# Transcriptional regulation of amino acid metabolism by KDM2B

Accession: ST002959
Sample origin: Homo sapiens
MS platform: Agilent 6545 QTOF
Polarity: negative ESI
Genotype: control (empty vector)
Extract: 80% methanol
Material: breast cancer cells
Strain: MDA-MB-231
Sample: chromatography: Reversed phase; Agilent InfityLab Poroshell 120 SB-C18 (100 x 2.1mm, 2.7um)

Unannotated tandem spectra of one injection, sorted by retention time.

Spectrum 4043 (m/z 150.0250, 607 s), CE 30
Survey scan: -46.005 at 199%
    105.0161 <999>
    104.0198 <619>
    130.0156 <96>
    131.0126 <92>
    92.9278 <62>

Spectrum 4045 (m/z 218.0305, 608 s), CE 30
    218.0316 <999>
    87.0053 <58>
    112.9840 <32>
    173.0252 <26>
    172.0278 <26>
    200.0201 <22>
    198.9989 <20>
    86.0084 <20>
    170.9862 <17>
    178.9909 <10>

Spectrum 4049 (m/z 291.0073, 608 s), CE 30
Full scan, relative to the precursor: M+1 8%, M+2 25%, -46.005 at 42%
    186.9975 <999>
    207.0049 <391>
    131.0126 <132>
    166.9922 <123>
    230.9889 <117>
    145.0289 <114>
    130.0156 <112>
    245.0237 <91>
    227.0119 <79>
    270.9804 <65>

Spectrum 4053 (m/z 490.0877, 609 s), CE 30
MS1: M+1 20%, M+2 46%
    229.1347 <999>
    224.1043 <961>
    86.0231 <526>
    298.1558 <379>
    112.0028 <367>
    376.1363 <273>
    342.1440 <240>
    258.0933 <220>
    287.7751 <201>
    251.1912 <182>

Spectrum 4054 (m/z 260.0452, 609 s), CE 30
    130.0156 <999>
    129.0202 <515>
    217.0334 <295>
    131.0126 <254>
    243.0311 <125>
    216.0392 <108>
    218.0315 <94>
    260.0467 <79>
    242.0349 <71>
    145.0488 <62>

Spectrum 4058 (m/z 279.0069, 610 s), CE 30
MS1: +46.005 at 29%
    145.0071 <999>
    112.9839 <998>
    209.0027 <625>
    68.9945 <406>
    170.9862 <177>
    218.9875 <158>
    94.9932 <136>
    238.9929 <108>
    148.0266 <98>
    259.0002 <97>

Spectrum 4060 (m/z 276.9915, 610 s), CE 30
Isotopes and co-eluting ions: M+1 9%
    192.9879 <999>
    131.0125 <961>
    145.0288 <502>
    130.0157 <302>
    212.9939 <245>
    233.0437 <197>
    144.0316 <191>
    232.0450 <121>
    216.9910 <83>
    259.0398 <77>

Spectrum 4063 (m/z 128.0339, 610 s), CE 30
    128.0336 <999>
    72.0488 <199>
    79.0849 <158>
    54.8986 <153>

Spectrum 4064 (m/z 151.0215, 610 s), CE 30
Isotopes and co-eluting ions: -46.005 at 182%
    105.0160 <999>
    104.0196 <129>
    131.0123 <80>
    92.9269 <70>

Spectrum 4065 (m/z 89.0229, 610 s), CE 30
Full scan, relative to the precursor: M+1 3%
    89.0227 <999>
    71.0125 <61>
    60.9917 <56>
    59.0122 <38>
    78.0518 <27>

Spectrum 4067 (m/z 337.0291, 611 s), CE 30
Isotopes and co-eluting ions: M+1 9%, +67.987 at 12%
    146.9378 <999>
    232.9829 <922>
    213.0143 <392>
    193.0087 <345>
    252.9907 <278>
    204.9887 <275>
    102.9475 <215>
    186.9975 <116>
    166.9922 <102>
    190.9270 <93>

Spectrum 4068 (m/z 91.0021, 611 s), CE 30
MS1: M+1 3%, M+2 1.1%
    74.9448 <999>
    69.9578 <884>
    81.9094 <825>

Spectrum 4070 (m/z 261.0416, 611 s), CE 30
    130.0156 <999>
    131.0126 <545>
    129.0201 <240>
    218.0315 <236>
    217.0334 <160>
    261.0403 <104>
    243.0313 <95>
    244.0263 <72>

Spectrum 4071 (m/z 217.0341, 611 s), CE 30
    217.0335 <999>
    87.0052 <54>
    86.0088 <54>
    200.0201 <33>
    172.0269 <30>
    176.9953 <19>
    197.0037 <16>
    112.9840 <16>
    171.0307 <13>
    144.0318 <12>

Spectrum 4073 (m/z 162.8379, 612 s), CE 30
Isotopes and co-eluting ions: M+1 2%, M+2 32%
    162.8384 <999>
    118.9909 <91>
    142.9916 <39>
    92.9941 <10>
    65.9486 <8>
    155.1311 <7>
    97.0864 <7>

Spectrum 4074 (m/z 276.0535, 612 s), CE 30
    131.0125 <999>
    130.0155 <745>
    192.9877 <628>
    145.0288 <479>
    144.0314 <350>
    232.0480 <235>
    212.9932 <154>
    233.0434 <153>
    129.0201 <119>
    276.0514 <103>

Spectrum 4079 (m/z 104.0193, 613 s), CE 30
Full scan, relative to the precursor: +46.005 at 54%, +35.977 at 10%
    71.0085 <999>
    63.9025 <458>
    59.5098 <421>
    54.1709 <412>
    66.6661 <407>
    56.1667 <392>

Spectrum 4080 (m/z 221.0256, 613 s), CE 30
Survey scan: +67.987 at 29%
    175.0196 <999>
    103.9192 <741>
    115.9197 <640>
    185.8744 <619>
    118.8985 <571>
    99.9245 <524>
    176.9040 <426>
    221.0241 <366>
    134.8932 <341>
    87.9240 <337>

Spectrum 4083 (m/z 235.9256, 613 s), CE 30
    103.9192 <999>
    216.9880 <851>
    103.0000 <592>
    146.9375 <509>
    87.9240 <480>
    197.0011 <285>
    214.9948 <262>
    170.9862 <250>
    218.0316 <250>
    152.9963 <239>

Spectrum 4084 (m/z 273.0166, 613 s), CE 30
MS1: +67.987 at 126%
    169.0080 <999>
    232.9830 <926>
    208.9852 <429>
    130.0170 <404>
    189.0147 <392>
    252.9907 <389>
    129.0202 <335>
    192.9904 <290>
    229.8807 <273>
    212.9965 <270>

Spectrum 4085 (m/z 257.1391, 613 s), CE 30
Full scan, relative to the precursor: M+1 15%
    257.1402 <999>
    216.9881 <411>
    236.9954 <205>
    87.0071 <159>
    195.1393 <116>
    169.1226 <106>
    239.1297 <91>
    192.9879 <79>
    177.1272 <71>
    170.9862 <60>

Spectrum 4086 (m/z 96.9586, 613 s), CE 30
    96.9586 <999>
    78.9576 <659>
    79.9559 <35>

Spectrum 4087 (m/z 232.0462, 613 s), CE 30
    232.0448 <999>
    112.9841 <211>
    99.9247 <175>
    115.9195 <170>
    68.9945 <131>
    187.8710 <129>
    190.9924 <110>
    212.9965 <86>
    116.9277 <79>
    102.0039 <78>

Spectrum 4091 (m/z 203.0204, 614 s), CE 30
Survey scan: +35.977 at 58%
    158.0113 <999>
    157.0139 <309>
    130.0156 <202>
    129.0202 <71>
    182.9862 <61>
    116.9948 <41>

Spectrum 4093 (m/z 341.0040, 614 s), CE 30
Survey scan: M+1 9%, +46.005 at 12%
    236.9944 <999>
    216.9881 <811>
    257.0034 <137>
    249.0675 <113>
    146.9377 <104>
    280.9846 <101>
    91.0385 <95>
    260.9764 <51>
    237.9973 <49>
    300.9885 <47>

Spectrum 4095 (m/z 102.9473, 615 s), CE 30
    87.9240 <999>
    75.2343 <434>
    53.8760 <402>
    55.3524 <396>
    80.3985 <393>

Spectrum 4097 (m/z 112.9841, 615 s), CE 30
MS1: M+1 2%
    68.9944 <999>
    112.9839 <56>

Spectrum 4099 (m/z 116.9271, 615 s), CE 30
    116.9277 <999>
    99.9246 <152>
    73.0279 <108>
    71.9937 <55>
    113.8870 <32>

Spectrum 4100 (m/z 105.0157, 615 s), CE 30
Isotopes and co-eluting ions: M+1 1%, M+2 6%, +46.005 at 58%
    83.9091 <999>
    105.0151 <840>
    52.6462 <806>
    66.6232 <764>

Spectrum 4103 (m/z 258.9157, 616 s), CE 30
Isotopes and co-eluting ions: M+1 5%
    146.9377 <999>
    129.0201 <814>
    130.0156 <603>
    174.9978 <438>
    102.9473 <293>
    216.0389 <241>
    154.9919 <221>
    128.0240 <182>
    238.9929 <130>
    242.0355 <128>

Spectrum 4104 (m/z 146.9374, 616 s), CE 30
    102.9473 <999>
    87.9240 <462>
    118.0741 <62>

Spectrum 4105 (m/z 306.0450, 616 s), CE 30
    174.0226 <999>
    175.0198 <911>
    288.0343 <698>
    287.0398 <245>
    289.0298 <186>
    262.0383 <174>
    220.9841 <137>
    173.0277 <132>
    130.0158 <126>
    131.0124 <113>

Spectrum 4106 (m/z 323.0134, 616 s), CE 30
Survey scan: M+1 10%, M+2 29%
    198.9989 <999>
    219.0029 <995>
    242.9873 <275>
    239.0105 <215>
    192.9879 <187>
    262.9955 <182>
    222.9819 <129>
    146.9377 <128>
    178.9909 <123>
    127.0864 <113>

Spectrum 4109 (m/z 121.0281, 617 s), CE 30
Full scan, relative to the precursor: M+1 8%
    121.0284 <999>
    71.1819 <45>
    69.8525 <25>
    90.9537 <22>
    110.5598 <21>
    84.8524 <20>

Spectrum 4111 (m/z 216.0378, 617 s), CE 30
    216.0390 <999>
    86.0087 <111>
    197.0037 <85>
    152.9963 <65>
    194.9867 <63>
    171.8761 <58>
    120.8959 <57>
    199.0229 <56>
    157.8625 <52>
    171.1008 <46>

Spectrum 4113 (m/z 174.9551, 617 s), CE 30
    146.9597 <999>
    174.9559 <122>
    118.9650 <77>
    160.9760 <65>
    154.9919 <45>

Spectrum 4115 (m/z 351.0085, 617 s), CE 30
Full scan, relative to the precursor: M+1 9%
    246.9992 <999>
    226.9924 <973>
    206.9883 <439>
    219.0275 <342>
    267.0052 <282>
    218.0316 <232>
    198.9989 <200>
    197.0011 <151>
    315.0327 <129>
    220.9836 <117>

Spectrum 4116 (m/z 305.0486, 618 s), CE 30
    174.0227 <999>
    287.0402 <545>
    175.0200 <470>
    288.0343 <427>
    220.9841 <422>
    173.0276 <325>
    154.9920 <189>
    201.0142 <137>
    130.0155 <131>
    192.9882 <126>

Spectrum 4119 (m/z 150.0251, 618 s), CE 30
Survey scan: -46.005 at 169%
    105.0162 <999>
    104.0190 <553>
    131.0126 <107>
    92.9269 <99>
    130.0156 <66>
    94.9256 <52>

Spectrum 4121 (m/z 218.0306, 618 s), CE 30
    218.0316 <999>
    87.0054 <45>
    173.0245 <35>
    172.0276 <25>
    86.0085 <24>
    112.9839 <21>
    170.9860 <20>
    200.0204 <19>
    178.9909 <16>
    198.9989 <14>

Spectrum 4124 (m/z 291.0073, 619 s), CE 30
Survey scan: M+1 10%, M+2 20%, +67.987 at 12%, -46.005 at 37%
    186.9976 <999>
    207.0048 <465>
    131.0127 <183>
    130.0159 <174>
    230.9889 <116>
    227.0119 <100>
    145.0289 <97>
    166.9922 <88>
    250.9950 <82>
    210.9824 <80>

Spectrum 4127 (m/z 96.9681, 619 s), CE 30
    78.9576 <999>
    79.9559 <53>

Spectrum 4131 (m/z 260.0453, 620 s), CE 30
    130.0157 <999>
    129.0202 <516>
    217.0336 <251>
    131.0126 <243>
    243.0313 <132>
    218.0318 <84>
    216.0360 <75>
    260.0471 <69>
    242.0350 <67>
    154.9917 <54>

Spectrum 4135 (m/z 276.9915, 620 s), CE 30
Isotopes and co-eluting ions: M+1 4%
    192.9878 <999>
    131.0126 <886>
    145.0287 <355>
    130.0155 <257>
    212.9964 <216>
    233.0433 <185>
    144.0317 <119>
    216.9875 <106>
    232.0448 <97>
    236.9975 <72>

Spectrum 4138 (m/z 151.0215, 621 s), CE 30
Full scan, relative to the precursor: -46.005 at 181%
    105.0162 <999>
    104.0199 <183>
    131.0127 <111>
    92.9279 <92>
    122.9517 <45>

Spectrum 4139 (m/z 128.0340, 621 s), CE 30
    128.0334 <999>
    72.5139 <220>
    50.5791 <213>
    58.7927 <186>
    77.0388 <170>

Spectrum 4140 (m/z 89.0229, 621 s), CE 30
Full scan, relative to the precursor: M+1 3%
    89.0227 <999>
    60.9917 <42>
    71.0119 <33>
    55.9696 <28>

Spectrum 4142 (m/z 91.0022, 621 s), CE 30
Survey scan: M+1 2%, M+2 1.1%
    70.6714 <999>
    63.5489 <285>

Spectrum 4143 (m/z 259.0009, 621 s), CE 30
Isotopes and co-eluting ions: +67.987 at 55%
    146.9376 <999>
    129.0201 <835>
    130.0155 <731>
    174.9978 <613>
    102.9474 <366>
    216.0389 <284>
    154.9916 <256>
    128.0241 <187>
    242.0351 <159>
    217.0335 <132>

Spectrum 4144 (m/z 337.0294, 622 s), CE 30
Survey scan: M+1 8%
    146.9378 <999>
    232.9833 <892>
    213.0139 <526>
    193.0078 <400>
    102.9471 <326>
    204.9889 <303>
    252.9907 <289>
    257.0073 <135>
    272.9971 <130>
    186.9975 <116>

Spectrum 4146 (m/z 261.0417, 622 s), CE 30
    130.0156 <999>
    131.0126 <573>
    218.0313 <247>
    129.0201 <241>
    217.0332 <179>
    261.0399 <105>
    243.0311 <101>
    244.0261 <87>
    220.9835 <49>

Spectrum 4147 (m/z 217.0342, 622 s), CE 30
    217.0335 <999>
    86.0087 <57>
    87.0052 <55>
    172.0274 <40>
    200.0199 <22>
    197.0011 <20>
    199.0229 <19>
    152.9963 <18>
    176.9953 <18>
    171.0307 <17>

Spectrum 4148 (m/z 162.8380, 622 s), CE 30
    162.8384 <999>
    118.9909 <109>
    142.9911 <33>
    92.9941 <17>
    99.9246 <7>
    87.0077 <7>
    55.9053 <7>
    75.0946 <6>

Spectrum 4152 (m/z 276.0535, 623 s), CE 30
    131.0127 <999>
    192.9881 <841>
    130.0157 <788>
    145.0289 <416>
    144.0318 <345>
    232.0443 <236>
    233.0434 <171>
    212.9938 <170>
    258.0413 <108>
    276.0514 <102>

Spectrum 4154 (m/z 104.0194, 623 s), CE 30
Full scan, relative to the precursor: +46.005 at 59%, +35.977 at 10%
    71.0074 <999>
    62.2506 <341>
    80.0027 <309>
    86.5629 <296>
    76.3964 <286>

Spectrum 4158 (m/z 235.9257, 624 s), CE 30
    103.9193 <999>
    216.9881 <868>
    87.9240 <521>
    214.9921 <512>
    218.0313 <460>
    146.9376 <439>
    103.0000 <321>
    194.9868 <316>
    170.9862 <289>
    219.0275 <238>

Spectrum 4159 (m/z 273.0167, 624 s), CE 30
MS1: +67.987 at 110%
    169.0077 <999>
    232.9830 <818>
    189.0148 <539>
    252.9907 <405>
    70.8997 <376>
    208.9823 <353>
    92.9941 <339>
    212.9965 <310>
    130.0156 <303>
    129.0202 <279>

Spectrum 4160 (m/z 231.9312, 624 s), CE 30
    115.9199 <999>
    112.9841 <950>
    99.9247 <873>
    68.9944 <724>
    187.8712 <630>
    144.9230 <613>
    116.9265 <493>
    210.9998 <423>
    190.9920 <401>
    212.9965 <377>

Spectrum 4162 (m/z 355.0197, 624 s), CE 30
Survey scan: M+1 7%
    231.0056 <999>
    210.9970 <646>
    251.0117 <270>
    204.9887 <176>
    270.9804 <134>
    190.9920 <83>
    274.9975 <76>
    232.0079 <74>
    254.9872 <49>
    242.9847 <48>

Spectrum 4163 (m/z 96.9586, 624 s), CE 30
    96.9586 <999>
    78.9576 <600>
    79.9561 <36>

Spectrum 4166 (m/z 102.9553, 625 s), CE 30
    87.9240 <999>
    59.0122 <891>
    57.0330 <727>
    100.0498 <679>
    73.0285 <600>
    74.9368 <502>

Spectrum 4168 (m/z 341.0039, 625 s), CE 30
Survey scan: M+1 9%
    236.9940 <999>
    216.9880 <838>
    257.0052 <155>
    280.9846 <125>
    146.9377 <90>
    232.9830 <88>
    260.9764 <77>
    237.9973 <45>
    217.9919 <42>

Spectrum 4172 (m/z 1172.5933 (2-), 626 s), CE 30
    1012.0118 <999>
    1011.5228 <918>
    1012.5295 <515>
    243.1105 <429>
    997.0038 <306>
    1021.0172 <272>
    996.5262 <244>
    1020.5227 <231>
    1003.0023 <227>
    273.1213 <210>

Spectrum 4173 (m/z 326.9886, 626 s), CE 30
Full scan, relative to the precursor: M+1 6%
    242.9849 <999>
    70.0556 <149>
    146.9377 <104>
    262.9914 <76>
    136.9081 <56>
    223.0166 <46>
    208.0428 <46>

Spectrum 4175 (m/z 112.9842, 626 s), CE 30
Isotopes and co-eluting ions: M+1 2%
    68.9945 <999>
    112.9842 <62>

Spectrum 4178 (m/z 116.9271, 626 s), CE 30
    116.9277 <999>
    99.9248 <136>
    73.0279 <85>
    68.2279 <27>
    66.7353 <26>
    70.6011 <26>
    55.1351 <25>
    57.2604 <24>

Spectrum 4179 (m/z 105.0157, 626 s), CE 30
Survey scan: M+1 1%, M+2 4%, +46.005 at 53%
    71.0005 <999>
    56.4400 <481>
    89.4048 <440>
    99.8186 <438>
    68.2894 <429>
    90.4775 <422>
    88.9161 <414>

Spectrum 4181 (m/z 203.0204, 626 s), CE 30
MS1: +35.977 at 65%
    158.0113 <999>
    157.0138 <295>
    130.0157 <188>
    182.9863 <70>
    129.0203 <55>

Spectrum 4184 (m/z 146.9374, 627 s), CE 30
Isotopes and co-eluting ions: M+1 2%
    102.9475 <999>
    87.9240 <596>
    90.9323 <176>
    81.8693 <87>
    57.9279 <77>
    51.0173 <70>

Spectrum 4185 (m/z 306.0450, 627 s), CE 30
    174.0227 <999>
    175.0197 <918>
    288.0343 <722>
    287.0405 <262>
    289.0296 <240>
    262.0403 <201>
    131.0124 <193>
    173.0275 <150>
    130.0157 <122>
    244.0263 <108>

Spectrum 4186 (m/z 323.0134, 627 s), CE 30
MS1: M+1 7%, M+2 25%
    219.0059 <999>
    198.9986 <912>
    239.0111 <368>
    262.9952 <234>
    242.9873 <226>
    192.9879 <180>
    178.9909 <146>
    78.9576 <113>
    222.9819 <106>
    174.9539 <105>

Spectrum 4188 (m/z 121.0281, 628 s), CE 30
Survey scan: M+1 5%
    121.0284 <999>
    71.1825 <57>
    50.6433 <23>
    70.9183 <21>
    84.9667 <20>

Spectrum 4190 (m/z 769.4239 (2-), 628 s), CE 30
    739.4232 <999>
    739.9179 <880>
    238.1544 <858>
    754.4263 <620>
    754.9219 <530>
    624.3348 <478>
    226.1551 <330>
    681.3870 <273>
    769.4294 <273>
    624.8372 <245>

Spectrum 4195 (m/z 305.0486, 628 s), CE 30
    174.0226 <999>
    287.0399 <454>
    175.0197 <397>
    288.0344 <351>
    173.0274 <318>
    220.9836 <248>
    181.0062 <171>
    130.0154 <131>
    201.0143 <111>
    154.9918 <109>

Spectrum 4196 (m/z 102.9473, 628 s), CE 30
    87.9240 <999>
    59.0122 <527>
    61.5215 <288>
    57.3044 <268>
    62.7356 <267>

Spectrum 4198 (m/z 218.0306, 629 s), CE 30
    218.0316 <999>
    87.0052 <56>
    173.0251 <29>
    112.9839 <26>
    86.0087 <25>
    200.0199 <21>
    172.0277 <20>
    198.9989 <18>
    170.9862 <14>
    201.0164 <13>

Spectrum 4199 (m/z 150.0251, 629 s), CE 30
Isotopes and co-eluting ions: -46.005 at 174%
    105.0162 <999>
    104.0189 <619>
    131.0126 <104>
    92.9269 <92>
    130.0156 <66>
    122.9504 <53>
    94.9256 <43>

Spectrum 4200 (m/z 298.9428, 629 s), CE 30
    298.9435 <999>
    214.9921 <25>
    79.9559 <19>
    259.0002 <17>
    194.9867 <11>
    238.9929 <11>
    218.9875 <7>
    278.9849 <7>
    98.9540 <6>
    146.9867 <6>

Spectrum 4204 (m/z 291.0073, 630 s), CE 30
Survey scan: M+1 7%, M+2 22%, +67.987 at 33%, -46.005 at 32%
    186.9977 <999>
    207.0050 <485>
    230.9881 <158>
    130.0156 <144>
    131.0126 <137>
    145.0289 <121>
    166.9901 <82>
    210.9795 <80>
    250.9950 <75>
    227.0119 <74>

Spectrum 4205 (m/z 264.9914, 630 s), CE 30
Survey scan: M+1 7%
    112.9840 <999>
    68.9944 <406>
    131.0125 <250>
    133.0167 <216>
    244.9837 <208>
    204.9914 <207>
    224.9970 <178>
    219.0275 <174>
    144.9908 <144>
    216.9880 <140>

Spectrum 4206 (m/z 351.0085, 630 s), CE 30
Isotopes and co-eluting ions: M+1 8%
    247.0003 <999>
    226.9928 <740>
    219.0276 <412>
    206.9857 <288>
    267.0052 <198>
    218.0316 <162>
    198.9989 <148>
    178.9909 <117>
    315.0274 <103>
    244.9837 <100>

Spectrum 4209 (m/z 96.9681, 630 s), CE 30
    78.9576 <999>
    79.9559 <57>
    70.6636 <44>

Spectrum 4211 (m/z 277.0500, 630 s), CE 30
    192.9878 <999>
    131.0126 <888>
    145.0288 <381>
    130.0155 <257>
    233.0432 <248>
    212.9933 <200>
    216.9885 <113>
    144.0315 <111>
    232.0455 <105>
    236.9974 <98>

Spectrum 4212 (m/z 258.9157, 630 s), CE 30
    146.9376 <999>
    174.9978 <953>
    129.0202 <877>
    130.0156 <692>
    102.9475 <443>
    154.9921 <324>
    216.0353 <243>
    128.0237 <215>
    217.0340 <168>
    242.0350 <157>

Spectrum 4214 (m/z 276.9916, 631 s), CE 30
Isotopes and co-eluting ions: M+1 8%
    131.0126 <999>
    192.9879 <946>
    145.0287 <459>
    130.0156 <301>
    212.9934 <204>
    233.0438 <193>
    144.0317 <159>
    232.0453 <134>
    236.9978 <116>
    216.9880 <104>

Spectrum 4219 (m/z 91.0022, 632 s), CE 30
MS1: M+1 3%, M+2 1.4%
    72.0499 <999>
    84.6540 <713>
    64.4173 <664>
    74.4775 <603>

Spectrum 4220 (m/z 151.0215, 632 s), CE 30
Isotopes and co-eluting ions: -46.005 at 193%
    105.0161 <999>
    104.0199 <138>
    92.9270 <95>
    131.0126 <77>

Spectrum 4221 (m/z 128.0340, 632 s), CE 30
    128.0338 <999>
    72.5139 <244>
    97.2091 <184>
    103.4706 <178>

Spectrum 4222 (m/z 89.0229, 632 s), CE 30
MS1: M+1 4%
    89.0227 <999>
    59.0122 <45>
    71.0125 <35>
    81.0036 <33>

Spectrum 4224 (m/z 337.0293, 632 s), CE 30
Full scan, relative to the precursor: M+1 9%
    146.9377 <999>
    232.9833 <904>
    213.0137 <544>
    193.0085 <384>
    252.9901 <344>
    204.9887 <259>
    102.9475 <210>
    186.9975 <170>
    256.9839 <134>
    236.9975 <132>

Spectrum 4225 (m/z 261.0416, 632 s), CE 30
    130.0156 <999>
    131.0126 <571>
    129.0202 <250>
    218.0312 <236>
    217.0332 <167>
    261.0398 <107>
    243.0311 <102>
    244.0260 <85>
    220.9833 <42>

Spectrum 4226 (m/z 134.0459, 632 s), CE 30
    134.0455 <999>
    107.0353 <112>
    70.6720 <103>
    97.7220 <65>
    50.5600 <51>
    57.9915 <51>

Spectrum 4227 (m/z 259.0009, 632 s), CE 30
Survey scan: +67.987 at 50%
    174.9977 <999>
    129.0201 <981>
    146.9375 <953>
    130.0154 <700>
    102.9474 <365>
    154.9916 <252>
    216.0390 <246>
    128.0234 <174>
    217.0334 <153>
    242.0355 <138>

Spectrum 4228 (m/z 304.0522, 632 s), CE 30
    174.0224 <999>
    173.0274 <856>
    287.0367 <723>
    286.0426 <518>
    220.9842 <424>
    261.0404 <260>
    130.0156 <239>
    181.0066 <234>
    154.9919 <226>
    175.0198 <198>

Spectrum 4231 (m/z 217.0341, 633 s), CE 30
    217.0335 <999>
    86.0087 <56>
    87.0054 <56>
    172.0279 <32>
    152.9963 <24>
    200.0199 <24>
    197.0037 <22>
    176.9953 <20>
    199.0229 <15>
    99.9246 <15>

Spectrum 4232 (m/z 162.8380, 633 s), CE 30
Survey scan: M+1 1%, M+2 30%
    162.8384 <999>
    118.9911 <103>
    142.9914 <32>
    92.9941 <13>
    118.0279 <8>
    131.0126 <8>

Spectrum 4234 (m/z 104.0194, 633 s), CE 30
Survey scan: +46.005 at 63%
    87.9240 <999>
    99.9824 <756>
    59.8887 <726>

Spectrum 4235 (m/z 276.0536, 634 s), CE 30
    131.0125 <999>
    130.0156 <751>
    192.9878 <528>
    145.0286 <447>
    144.0318 <349>
    232.0478 <246>
    233.0428 <165>
    212.9933 <102>
    276.0557 <92>
    258.0422 <75>

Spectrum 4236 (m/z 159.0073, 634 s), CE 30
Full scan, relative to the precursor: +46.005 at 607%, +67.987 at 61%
    130.9827 <999>
    114.9877 <270>
    130.0155 <240>
    159.0067 <195>
    102.9868 <182>
    131.9838 <97>
    86.9923 <87>
    97.0647 <71>
    71.8849 <62>
    92.9941 <46>

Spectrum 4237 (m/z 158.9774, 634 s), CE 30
    131.0125 <999>
    130.0155 <377>
    114.9876 <268>
    102.9871 <135>
    86.9923 <86>
    97.0647 <83>
    92.9941 <75>
    131.9838 <62>
    71.1045 <59>

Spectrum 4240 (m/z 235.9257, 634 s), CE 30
    103.9192 <999>
    216.9879 <966>
    103.0000 <455>
    146.9378 <454>
    218.0312 <444>
    214.9952 <353>
    87.9238 <321>
    170.9862 <265>
    219.0275 <245>
    194.9868 <220>

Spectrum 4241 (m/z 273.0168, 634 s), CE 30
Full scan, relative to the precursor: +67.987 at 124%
    232.9828 <999>
    169.0079 <885>
    189.0151 <525>
    129.0187 <420>
    92.9941 <392>
    212.9965 <383>
    252.9907 <376>
    142.9914 <304>
    208.9823 <260>
    192.9904 <241>

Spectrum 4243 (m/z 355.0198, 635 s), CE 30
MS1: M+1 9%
    231.0051 <999>
    210.9999 <682>
    251.0099 <295>
    204.9886 <264>
    270.9804 <209>
    254.9872 <110>
    274.9932 <99>
    190.9920 <71>
    331.9682 <53>
    244.9255 <52>

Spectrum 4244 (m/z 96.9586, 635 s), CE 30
    96.9586 <999>
    78.9576 <656>
    79.9559 <43>

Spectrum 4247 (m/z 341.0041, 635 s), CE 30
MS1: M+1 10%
    236.9939 <999>
    216.9878 <777>
    257.0027 <130>
    260.9804 <102>
    280.9846 <77>
    277.0066 <74>
    300.9934 <63>
    232.9830 <63>
    70.8985 <56>
    217.9919 <54>

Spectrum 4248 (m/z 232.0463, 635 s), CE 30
    232.0481 <999>
    112.9841 <205>
    115.9197 <199>
    99.9246 <186>
    68.9945 <163>
    187.8713 <105>
    210.9998 <90>
    190.9920 <83>
    144.9212 <80>
    102.0039 <72>

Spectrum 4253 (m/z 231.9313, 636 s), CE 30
    112.9839 <999>
    115.9195 <887>
    99.9246 <821>
    187.8714 <593>
    68.9945 <553>
    190.9919 <502>
    116.9266 <441>
    144.9212 <427>
    210.9998 <381>
    102.0039 <324>

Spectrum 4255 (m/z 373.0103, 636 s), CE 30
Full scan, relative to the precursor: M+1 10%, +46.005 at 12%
    248.9964 <999>
    228.9876 <631>
    269.0035 <342>
    289.0062 <91>
    163.8881 <54>
    223.1304 <52>

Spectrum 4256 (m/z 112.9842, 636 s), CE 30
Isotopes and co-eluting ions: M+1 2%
    68.9944 <999>
    112.9842 <52>

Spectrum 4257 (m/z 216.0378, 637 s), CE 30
    216.0388 <999>
    86.0087 <107>
    197.0037 <80>
    152.9963 <62>
    166.9922 <52>
    199.0229 <51>
    174.9978 <50>
    176.9953 <47>
    157.8607 <46>
    120.8959 <45>

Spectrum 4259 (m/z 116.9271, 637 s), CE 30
    116.9277 <999>
    99.9246 <181>
    73.0279 <79>
    71.9977 <30>
    99.1129 <25>
    88.1065 <23>

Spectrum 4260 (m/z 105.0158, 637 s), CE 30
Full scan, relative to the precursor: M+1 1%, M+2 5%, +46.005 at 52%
    78.4839 <999>
    72.8589 <932>
    83.9091 <839>
    75.2863 <811>
    56.4428 <784>

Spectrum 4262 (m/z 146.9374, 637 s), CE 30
    102.9473 <999>
    87.9242 <521>
    90.9323 <131>

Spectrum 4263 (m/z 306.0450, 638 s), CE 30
    174.0226 <999>
    175.0198 <967>
    288.0345 <686>
    287.0403 <238>
    289.0327 <229>
    262.0396 <183>
    131.0126 <181>
    130.0159 <139>
    173.0273 <128>
    263.0374 <110>

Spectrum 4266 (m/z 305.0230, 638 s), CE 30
    174.0227 <999>
    287.0400 <597>
    288.0345 <475>
    175.0197 <419>
    173.0274 <395>
    220.9830 <218>
    244.9837 <168>
    130.0157 <156>
    201.0133 <149>
    154.9918 <147>

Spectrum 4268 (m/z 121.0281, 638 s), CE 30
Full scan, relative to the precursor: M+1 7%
    121.0284 <999>
    71.1831 <51>
    62.5583 <20>
    53.0730 <19>
    54.3696 <18>

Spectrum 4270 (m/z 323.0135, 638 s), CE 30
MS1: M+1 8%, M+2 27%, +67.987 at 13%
    198.9988 <999>
    219.0059 <984>
    262.9945 <303>
    239.0107 <273>
    242.9873 <243>
    192.9879 <150>
    146.9377 <121>
    214.9918 <105>
    282.9787 <99>
    216.9880 <91>

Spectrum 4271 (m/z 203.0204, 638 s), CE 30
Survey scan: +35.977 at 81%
    158.0113 <999>
    157.0138 <265>
    130.0156 <162>
    182.9860 <77>
    129.0203 <55>
